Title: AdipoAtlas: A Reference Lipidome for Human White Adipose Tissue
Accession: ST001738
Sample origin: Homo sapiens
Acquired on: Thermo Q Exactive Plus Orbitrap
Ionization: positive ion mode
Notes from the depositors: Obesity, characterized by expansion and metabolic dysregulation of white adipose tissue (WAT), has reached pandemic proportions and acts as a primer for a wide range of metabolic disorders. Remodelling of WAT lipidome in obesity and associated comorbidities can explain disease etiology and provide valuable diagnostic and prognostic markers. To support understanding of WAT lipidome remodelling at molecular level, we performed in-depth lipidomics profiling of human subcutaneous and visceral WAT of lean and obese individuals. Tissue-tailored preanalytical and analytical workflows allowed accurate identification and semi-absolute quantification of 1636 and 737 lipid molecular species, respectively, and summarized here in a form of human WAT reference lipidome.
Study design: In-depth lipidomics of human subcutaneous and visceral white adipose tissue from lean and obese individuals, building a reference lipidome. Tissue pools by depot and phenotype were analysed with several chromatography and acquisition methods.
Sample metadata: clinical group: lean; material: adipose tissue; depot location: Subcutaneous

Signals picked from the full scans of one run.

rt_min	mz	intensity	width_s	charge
1.71	146.980	4.1e6	31	-
1.71	348.077	6.6e5	12	1
1.74	100.076	5.2e6	11	-
1.75	214.094	6.3e5	7	-
1.77	235.190	1.4e6	12	-
1.78	252.217	7.0e5	11	-
1.78	214.084	6.4e5	8	-
1.80	158.154	7.4e5	68	-
1.85	263.082	1.0e6	13	1
1.89	214.084	5.4e5	8	-
1.91	225.196	2.8e6	11	-
1.93	226.123	2.7e6	13	-
1.95	177.055	9.6e5	42	-
1.96	103.956	1.2e6	52	-
1.97	100.076	5.8e6	6	-
1.97	167.013	1.0e6	79	-
1.98	240.051	5.5e5	13	1
1.99	234.178	5.6e5	13	-
2.00	214.095	6.3e5	82	-
2.01	255.156	2.2e6	12	1
2.02	172.141	1.7e6	13	-
2.03	233.175	4.6e6	12	-
2.04	322.259	1.4e6	12	1
2.04	299.183	1.2e6	13	1
2.04	384.772	1.0e6	25	1
2.05	249.206	1.5e6	12	-
2.06	119.086	6.4e5	3	-
2.08	249.185	6.5e5	20	-
2.08	214.084	5.5e5	15	-
2.10	119.086	1.2e6	2	-
2.10	251.000	5.7e5	15	-
2.10	327.008	3.9e6	15	1
2.11	331.002	1.2e6	14	1
2.12	214.084	6.4e5	17	-
2.16	343.295	1.4e6	11	1
2.16	365.277	7.0e5	10	1
2.16	119.086	2.3e6	4	-
2.17	103.956	1.1e6	10	-
2.19	141.000	2.4e6	9	-
2.19	339.154	7.8e5	13	-
2.21	146.980	3.8e6	22	-
2.21	135.080	7.7e5	6	-
2.21	311.185	7.0e5	15	-
2.27	141.000	2.4e6	11	-
2.27	274.274	1.6e6	14	1
2.28	103.956	1.0e6	8	-
2.28	120.089	5.5e5	2	-
2.30	172.170	9.8e5	11	-
2.32	419.240	5.3e5	14	-
2.34	120.089	6.6e5	2	-
2.35	250.119	4.4e6	13	1
2.36	149.023	8.5e5	14	-
2.39	120.089	8.0e5	4	-
2.40	214.095	5.8e5	34	-
2.42	100.076	5.9e6	21	-
2.42	116.053	6.8e5	16	-
2.42	397.201	6.0e5	13	-
2.42	295.118	5.8e5	13	-
2.43	437.193	4.6e6	13	1
2.43	453.167	2.6e6	13	1
2.43	135.080	2.2e6	15	1
2.43	149.060	1.8e6	8	-
2.43	125.986	1.6e6	176	-
2.43	107.086	6.2e5	9	1
2.44	281.138	2.7e6	16	1
2.47	214.084	6.1e5	9	-
2.49	256.227	1.0e6	17	1
2.53	337.104	5.7e5	14	-
2.54	149.060	2.2e6	8	1
2.54	332.149	9.5e5	15	1
2.54	214.084	6.6e5	14	-
2.55	315.123	1.3e6	14	-
2.55	100.076	5.5e6	2	-
2.55	312.159	1.6e6	19	1
2.60	100.076	5.4e6	4	-
2.60	288.290	3.1e6	21	1
2.60	245.111	1.2e6	11	1
2.64	214.085	5.4e5	7	-
2.66	219.174	7.4e5	19	1
2.67	237.185	5.3e5	52	1
2.69	135.117	5.9e5	19	1
2.69	153.127	5.7e5	13	1
2.70	191.179	1.1e6	22	1
2.70	209.190	1.1e6	13	1
2.74	167.013	1.0e6	147	-
2.74	358.201	1.1e6	13	1
2.79	100.076	5.5e6	7	-
2.87	332.279	5.4e5	15	-
2.89	311.126	8.5e5	15	1
2.92	214.084	6.3e5	15	-
2.93	100.076	5.7e6	9	-
2.93	461.251	7.2e5	14	-
2.93	376.306	5.6e5	15	-
2.94	456.295	5.5e5	15	1
2.97	214.084	5.9e5	4	-
2.99	214.095	6.8e5	22	-
2.99	250.129	5.1e5	13	1
3.02	325.201	1.4e6	13	1
3.06	214.084	6.2e5	9	-
3.12	214.084	6.7e5	10	-
3.14	100.076	5.3e6	10	-
3.19	327.078	1.3e6	13	1
3.24	266.150	9.7e5	11	1
3.25	214.084	6.1e5	6	-
3.27	288.253	1.2e6	12	1
3.27	310.235	8.1e5	11	-
3.27	370.295	5.1e5	17	-
3.29	100.076	5.2e6	3	-
3.32	291.195	1.5e6	11	1
3.36	331.188	6.8e5	12	1
3.38	214.095	6.4e5	18	-
3.44	244.227	1.8e6	11	1
3.45	322.238	1.5e6	12	-
3.46	249.185	1.6e6	16	-
3.46	222.121	7.3e5	12	1
3.48	214.095	6.7e5	18	-
3.49	221.117	5.3e6	12	-
3.49	277.180	2.0e6	12	1
3.49	161.096	9.0e5	12	1
3.49	203.107	8.1e5	12	1
3.50	146.980	3.8e6	76	-
3.54	214.084	6.6e5	20	-
3.57	100.076	6.0e6	46	-
3.57	452.322	2.3e6	12	1
3.57	233.211	1.4e6	11	1
3.57	365.136	6.7e5	13	1
3.58	436.296	1.0e6	11	-
3.59	411.258	7.9e5	11	-
3.59	218.129	7.7e5	11	-
3.60	163.075	4.1e6	15	1
3.60	343.154	2.6e6	14	-
3.60	305.168	7.8e5	12	1
3.61	119.086	7.3e5	13	1
3.62	360.180	1.1e6	15	-
3.63	344.157	5.3e5	14	-
3.70	284.222	7.9e5	11	-
3.71	371.327	6.7e5	11	1
3.72	214.084	6.3e5	11	-
3.76	309.206	2.5e6	12	1
3.76	155.047	2.1e6	7	1
3.76	312.230	1.1e6	11	1
3.76	214.095	6.1e5	9	-
3.76	349.198	5.4e5	12	-
3.78	516.259	6.4e5	11	1
3.78	433.178	5.9e5	12	1
3.79	200.201	5.3e6	10	1
3.79	301.216	5.8e5	13	1
3.85	291.253	8.6e5	18	-
3.85	273.221	5.4e5	13	1
3.86	352.306	7.7e5	18	-
3.86	396.332	7.5e5	17	-
3.86	455.284	7.1e5	12	1
3.87	247.227	1.7e6	17	-
3.87	214.095	7.4e5	12	-
3.87	264.253	6.9e5	16	-
3.88	308.279	1.2e6	17	-
3.88	280.263	5.6e5	14	-
3.89	313.143	7.2e5	11	1
3.89	440.358	6.5e5	17	1
3.89	214.084	5.8e5	6	-
3.90	323.222	1.1e6	11	-
3.90	286.238	6.9e5	14	-
3.93	289.216	1.1e6	12	1
3.95	214.084	6.8e5	5	-
3.98	305.211	1.2e6	10	-
3.99	268.263	4.2e6	12	1
4.00	269.247	1.2e6	12	1
4.01	588.382	1.5e6	22	-
4.01	296.258	6.9e5	18	-
4.01	214.084	6.1e5	6	-
4.02	618.068	6.7e5	20	-
4.02	573.708	2.0e6	24	-
4.06	209.081	1.2e6	4	-
4.06	251.200	8.5e5	9	1
4.06	589.052	7.9e5	24	-
4.07	544.691	2.5e6	24	-
4.07	786.006	1.5e6	19	-
4.07	603.058	1.3e6	20	3
4.07	499.310	7.2e5	9	-
4.07	682.429	6.6e5	18	-
4.07	214.084	5.9e5	8	-
4.08	559.032	2.8e6	23	-
4.08	118.065	2.1e6	104	-
4.08	574.042	1.9e6	21	1
4.08	141.000	2.6e6	102	-
4.08	214.095	6.3e5	10	-
4.09	209.081	2.4e6	2	-
4.09	214.085	6.3e5	5	-
4.10	574.376	1.3e6	17	-
4.10	559.701	1.3e6	19	-
4.10	253.143	8.2e5	10	1
4.10	279.232	5.7e5	19	-
4.11	588.718	1.5e6	23	-
4.11	545.026	1.4e6	20	-
4.11	125.986	1.4e6	5	-
4.11	617.734	7.9e5	17	1
4.12	223.096	1.5e6	10	1
4.12	300.992	7.6e5	10	-
4.12	720.970	6.6e5	15	-
4.13	719.466	4.7e6	21	1
